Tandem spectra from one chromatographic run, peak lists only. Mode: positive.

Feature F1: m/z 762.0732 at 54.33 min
88.0500 / 100; 184.1690 / 66; 477.6931 / 25; 512.0181 / 29; 538.8290 / 22; 567.1440 / 19; 618.6400 / 24; 619.0130 / 85; 620.9170 / 38; 676.2311 / 22

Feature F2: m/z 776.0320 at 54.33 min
88.0821 / 100; 440.8501 / 27; 513.7230 / 32; 545.2211 / 21; 549.9940 / 48; 555.8041 / 21; 566.9351 / 28; 581.0881 / 30; 581.9481 / 51; 718.9860 / 42

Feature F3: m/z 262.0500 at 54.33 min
81.0471 / 8; 99.1050 / 40; 132.9050 / 8; 149.0640 / 10; 158.9270 / 11; 160.0271 / 30; 162.9311 / 7; 177.9390 / 100; 201.7851 / 7; 220.0530 / 7

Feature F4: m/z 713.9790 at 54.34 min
382.7080 / 66; 424.9950 / 48; 439.7211 / 24; 466.8751 / 54; 481.7641 / 22; 508.9520 / 100; 512.9160 / 23; 561.9670 / 22; 576.8690 / 45; 590.0390 / 18

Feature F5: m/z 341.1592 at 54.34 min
56.9570 / 14; 71.0040 / 14; 73.0080 / 35; 73.9550 / 20; 85.1220 / 21; 91.0410 / 100; 92.0340 / 34; 98.9110 / 45; 99.9620 / 36; 326.0441 / 39

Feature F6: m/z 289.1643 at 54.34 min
54.9230 / 30; 56.8890 / 34; 88.0860 / 55; 98.9520 / 100; 121.0950 / 41; 143.0290 / 31; 171.0441 / 25; 229.2770 / 24; 243.0991 / 22; 271.2391 / 25

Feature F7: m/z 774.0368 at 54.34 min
148.8751 / 40; 167.0110 / 32; 184.0710 / 20; 221.0811 / 85; 224.9861 / 85; 239.0510 / 100; 295.0720 / 71; 299.0450 / 52; 312.9181 / 22; 369.1041 / 20

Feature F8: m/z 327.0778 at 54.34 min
57.0320 / 8; 73.0250 / 6; 88.0800 / 5; 91.0670 / 7; 98.9530 / 17; 102.0620 / 4; 221.0950 / 74; 225.0370 / 41; 239.0721 / 100; 252.0261 / 4

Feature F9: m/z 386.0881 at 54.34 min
73.9990 / 16; 91.0811 / 10; 221.0551 / 14; 222.1470 / 20; 225.1160 / 36; 225.9940 / 39; 239.1670 / 11; 240.0770 / 19; 300.0180 / 15; 357.7881 / 100

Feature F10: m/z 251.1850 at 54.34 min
56.9380 / 34; 59.0220 / 82; 60.0040 / 36; 100.9620 / 39; 102.1120 / 100; 150.0031 / 27; 191.0881 / 40; 196.1130 / 83; 234.1720 / 39; 235.0890 / 81

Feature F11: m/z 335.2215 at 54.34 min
56.9980 / 9; 70.9551 / 6; 85.0150 / 13; 88.0851 / 25; 121.0340 / 19; 148.9290 / 40; 241.1960 / 7; 275.0070 / 6; 317.2200 / 6; 335.2250 / 100

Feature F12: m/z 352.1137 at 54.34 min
58.9380 / 3; 74.0090 / 9; 88.0920 / 4; 98.9800 / 100; 100.9451 / 13; 102.1130 / 5; 114.9620 / 4; 123.0460 / 4; 282.0930 / 3; 289.2230 / 3

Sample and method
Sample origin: Homo sapiens
Instrument: Orbitrap Eclipse
Study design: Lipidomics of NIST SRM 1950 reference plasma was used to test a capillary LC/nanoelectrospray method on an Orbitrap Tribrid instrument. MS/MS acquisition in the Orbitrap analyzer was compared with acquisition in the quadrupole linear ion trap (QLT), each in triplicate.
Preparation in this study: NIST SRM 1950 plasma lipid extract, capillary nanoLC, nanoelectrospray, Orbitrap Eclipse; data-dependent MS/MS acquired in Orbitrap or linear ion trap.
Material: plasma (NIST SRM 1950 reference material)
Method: MS/MS in quadrupole linear ion trap
Study: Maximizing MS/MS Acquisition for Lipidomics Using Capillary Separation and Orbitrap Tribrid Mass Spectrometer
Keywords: lipidomics, nanoLC, tribrid instrument
